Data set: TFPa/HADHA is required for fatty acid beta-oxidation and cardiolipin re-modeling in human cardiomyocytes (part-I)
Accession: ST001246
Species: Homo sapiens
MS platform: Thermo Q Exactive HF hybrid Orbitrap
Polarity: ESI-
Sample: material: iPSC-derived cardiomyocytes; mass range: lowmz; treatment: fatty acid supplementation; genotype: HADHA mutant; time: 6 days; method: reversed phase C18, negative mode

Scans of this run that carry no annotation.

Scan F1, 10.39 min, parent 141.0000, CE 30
70.395 | 100;
71.543 | 93;
104.525 | 91;
119.039 | 99

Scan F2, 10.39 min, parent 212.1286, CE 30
92.049 | 28;
134.027 | 5;
136.043 | 21;
141.000 | 30;
146.096 | 45;
148.112 | 100;
156.011 | 21

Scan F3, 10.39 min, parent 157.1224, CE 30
75.007 | 9;
89.023 | 4;
98.938 | 32;
113.925 | 100;
114.933 | 5;
130.040 | 5;
157.122 | 66

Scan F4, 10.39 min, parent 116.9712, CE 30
73.028 | 9;
90.008 | 22;
99.924 | 100

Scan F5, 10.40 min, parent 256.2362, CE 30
92.927 | 1;
117.125 | 1;
149.111 | 1;
166.032 | 3;
184.043 | 19;
218.065 | 2;
256.236 | 100

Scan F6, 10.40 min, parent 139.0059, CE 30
96.959 | 100;
139.006 | 36

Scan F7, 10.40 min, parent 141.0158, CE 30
77.157 | 100;
126.799 | 92

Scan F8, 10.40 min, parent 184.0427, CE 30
76.969 | 7;
94.980 | 4;
148.020 | 1;
157.051 | 1;
166.032 | 13;
182.027 | 2;
184.043 | 100

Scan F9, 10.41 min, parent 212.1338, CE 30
92.049 | 30;
136.043 | 24;
141.000 | 28;
146.096 | 48;
148.112 | 100;
156.011 | 21

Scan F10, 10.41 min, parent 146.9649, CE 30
83.358 | 90;
101.562 | 100;
108.532 | 92;
129.546 | 87

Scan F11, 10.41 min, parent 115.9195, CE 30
89.013 | 34;
99.925 | 38;
115.919 | 100

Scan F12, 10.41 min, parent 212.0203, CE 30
92.049 | 29;
134.027 | 7;
136.043 | 21;
141.001 | 33;
146.096 | 48;
148.112 | 100;
156.011 | 21
